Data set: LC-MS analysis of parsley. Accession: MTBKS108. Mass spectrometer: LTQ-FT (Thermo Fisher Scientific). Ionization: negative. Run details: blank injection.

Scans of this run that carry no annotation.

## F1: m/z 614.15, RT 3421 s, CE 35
614.06:100 606.14:18 597.26:21 595.55:33 593.70:9 592.97:12 577.95:90 571.40:24 570.59:48 568.07:30 556.96:45 552.10:35 539.08:13 518.11:90 517.36:14 317.36:29

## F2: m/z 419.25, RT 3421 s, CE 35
401.22:24 392.14:7 383.38:10 375.43:30 373.15:100 355.18:25 351.15:3 337.26:4 334.96:7 327.26:4 325.21:2 324.22:3 323.19:3 289.16:3 247.04:3 243.27:4

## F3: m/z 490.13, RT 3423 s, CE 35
472.78:3 472.02:3 454.22:100 451.96:7 443.90:8

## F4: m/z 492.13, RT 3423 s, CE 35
477.27:2 473.86:16 464.16:3 456.37:100 455.39:44 454.19:74 446.45:7 445.43:35 407.06:8

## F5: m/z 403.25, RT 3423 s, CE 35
397.21:9 392.89:11 385.38:51 384.71:66 381.46:11 379.89:14 367.60:35 366.67:26 359.67:27 358.98:37 357.14:75 346.00:19 343.11:7 339.44:100 328.71:9 323.47:15 321.22:8 319.39:8 317.93:12 311.17:14 308.04:9 307.06:87 291.37:7 269.03:7 227.07:13 208.44:7 207.27:10 144.88:17

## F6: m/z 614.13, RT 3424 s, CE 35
613.88:5 596.92:26 595.70:100 592.95:27 577.72:17 570.50:12 568.77:11 567.98:36 552.93:33 537.33:18 521.85:8 499.34:3 485.07:15 409.29:7 339.29:6 288.22:8

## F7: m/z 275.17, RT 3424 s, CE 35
259.06:2 257.17:100

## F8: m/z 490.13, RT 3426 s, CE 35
471.58:5 454.29:100 452.12:4 444.25:9

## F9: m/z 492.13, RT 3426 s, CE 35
482.65:2 475.13:4 474.44:6 457.99:3 457.21:3 456.32:100 455.23:21 454.31:46 453.40:3 446.41:8 445.49:31 407.08:6 202.90:3

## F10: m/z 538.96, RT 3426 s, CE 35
517.57:3 494.50:4 492.71:8 489.72:2 443.27:3 431.13:100

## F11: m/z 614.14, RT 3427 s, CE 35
600.56:34 596.81:8 596.14:53 595.51:43 594.16:18 590.85:41 582.41:17 577.85:24 569.10:7 568.39:100 560.61:5 549.22:12 547.13:80 529.82:39 526.37:8 525.32:14 490.12:10 485.22:31 460.21:38 430.18:48 400.24:10 369.68:33 354.16:19 327.23:27 315.28:40

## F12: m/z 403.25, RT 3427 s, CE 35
397.10:5 386.87:5 385.23:25 367.19:27 365.15:5 360.15:15 359.36:2 357.18:100 353.30:4 343.16:12 339.32:14 335.20:3 327.72:13 325.21:10 317.57:3 315.87:6 307.06:7 305.46:8 303.22:6 292.81:4 289.15:8 273.10:8 247.01:3 235.36:5 175.06:3 172.81:5 162.94:4 161.06:3

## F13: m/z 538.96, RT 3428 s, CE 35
521.09:2 494.34:4 493.25:7 492.30:13 482.93:4 470.53:3 431.12:100 396.26:3 281.05:2

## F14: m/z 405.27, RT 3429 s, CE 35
396.44:4 387.34:17 378.17:2 377.22:5 369.91:23 359.31:100 341.40:22 337.19:3 331.15:7 315.40:2 308.86:4 301.30:3 291.08:5 289.10:2 247.14:3 217.31:4

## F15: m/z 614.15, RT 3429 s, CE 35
606.98:23 605.87:46 596.81:29 596.01:12 595.00:21 592.47:40 584.74:11 577.99:98 570.52:36 569.66:100 568.05:15 557.08:8 546.12:12 541.76:7 541.05:26 525.02:15 517.43:16 513.01:7 509.30:12 263.40:14

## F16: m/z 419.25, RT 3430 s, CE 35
402.00:4 401.23:30 396.63:3 384.06:25 383.28:7 381.01:4 375.91:4 375.17:16 373.17:100 372.09:3 365.29:4 361.13:8 357.17:2 355.38:67 351.45:11 314.97:5 304.82:4 289.15:3 267.06:3 265.31:3 263.26:15 261.08:3 209.70:2 201.23:2 165.05:2 135.98:4

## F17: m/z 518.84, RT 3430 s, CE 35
518.90:2 501.20:10 500.32:4 491.78:10 488.22:5 483.17:43 482.13:100 479.79:5 475.60:9 474.38:8 473.56:12 464.60:4 460.56:3 459.14:20 456.01:13 455.13:9 451.15:3 448.46:7 446.30:32 436.06:3 430.49:4 367.34:2 345.27:10 314.08:20 290.30:6 286.01:4

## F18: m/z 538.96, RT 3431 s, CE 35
520.66:12 516.06:3 495.19:2 492.94:7 489.61:2 476.30:4 474.60:3 433.32:3 431.05:100 281.05:4 168.94:5

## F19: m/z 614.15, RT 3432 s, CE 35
605.47:45 596.58:18 595.74:41 582.02:34 577.07:43 570.32:5 568.16:100 554.35:8 550.77:6 546.75:13 522.58:11 477.89:16 469.71:30 464.33:6 325.18:5 271.26:8 266.13:7 238.12:20

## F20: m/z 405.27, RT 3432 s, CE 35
397.21:2 395.34:8 389.61:6 387.31:14 382.31:17 369.98:28 368.16:5 362.47:2 361.24:7 359.27:100 355.45:6 353.06:2 351.16:3 348.01:2 345.26:4 342.45:3 341.36:21 337.13:2 311.25:7 310.21:3 309.11:8 303.23:3 275.36:3 209.17:3

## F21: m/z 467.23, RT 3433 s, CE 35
466.99:3 457.15:21 450.17:19 449.28:17 444.33:4 440.50:7 432.16:11 431.49:47 430.58:8 423.25:4 421.94:10 421.30:3 420.49:100 418.46:14 409.10:24 405.89:10 399.05:12 398.00:4 393.13:4 371.13:17 365.21:5 361.28:7 322.03:13 295.45:4 293.13:8 269.93:15 221.16:11 142.77:5

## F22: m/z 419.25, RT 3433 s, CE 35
418.85:4 401.36:33 392.13:3 390.05:3 383.93:4 383.05:6 376.07:10 375.28:13 373.17:100 365.23:2 362.43:6 355.32:69 351.97:4 350.57:2 345.37:4 344.72:3 337.21:4 323.09:4 301.18:2 291.99:7 289.25:6 200.75:4 186.79:2

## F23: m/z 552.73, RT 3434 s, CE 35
552.39:29 535.67:4 534.92:18 534.24:15 524.77:19 516.06:11 514.34:5 509.09:7 507.14:18 506.15:7 484.72:5 481.59:3 480.20:4 479.07:14 468.74:13 463.71:12 457.45:8 456.18:100 425.22:14 420.21:5 405.33:4 350.11:3 238.77:7 222.60:9 221.93:44 221.08:19 219.93:10 203.94:3

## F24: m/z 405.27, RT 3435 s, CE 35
387.25:19 370.20:15 368.06:2 362.01:3 361.27:7 359.34:100 351.15:5 341.34:34 333.06:3 325.47:4 308.80:8 305.31:2 249.42:3

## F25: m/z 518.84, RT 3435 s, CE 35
501.24:67 500.59:21 483.11:27 482.28:100 481.57:4 480.10:17 475.92:9 475.04:24 474.10:8 473.04:62 470.79:8 469.73:9 468.49:21 462.76:4 456.10:99 455.30:30 437.22:16 423.43:17 417.60:10 404.08:6 351.44:8 315.20:15 224.23:14

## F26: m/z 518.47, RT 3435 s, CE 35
518.77:14 513.16:8 508.97:14 501.32:8 499.94:21 498.01:7 483.40:20 482.28:100 480.28:7 475.06:5 473.93:7 472.95:45 472.13:17 455.35:7 450.76:8 447.51:8 446.27:36 444.28:8 434.24:14 427.02:5 425.09:7 422.26:6 406.98:5 391.21:12 386.39:9 260.89:17 243.17:10 229.08:6

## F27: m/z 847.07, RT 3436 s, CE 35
847.14:41 829.74:21 802.34:39 801.07:39 790.08:48 759.61:77 719.94:57 651.24:100 516.21:33 364.05:23

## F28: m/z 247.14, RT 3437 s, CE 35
231.21:2 229.09:100

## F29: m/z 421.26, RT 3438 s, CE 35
421.58:5 412.22:3 405.07:10 403.21:29 391.26:12 386.15:17 385.05:10 384.25:7 378.07:3 377.25:11 375.26:99 367.21:8 357.35:100 349.19:12 339.29:13 326.08:3 321.16:17 312.88:3 306.12:3 295.53:10 291.36:4 289.03:7 261.22:3 257.32:9 227.30:11 221.07:13 162.80:3 143.83:4

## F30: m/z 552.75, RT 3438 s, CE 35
552.81:13 545.28:3 543.93:35 537.22:2 534.70:34 532.24:4 530.13:24 525.83:6 517.43:8 516.54:6 515.75:21 514.27:7 508.67:15 506.05:26 484.39:10 472.57:3 465.36:8 456.34:100 454.38:15 444.30:8 417.94:5 417.10:6 330.93:10 281.06:20 258.87:6 222.41:6 221.76:43 201.94:4
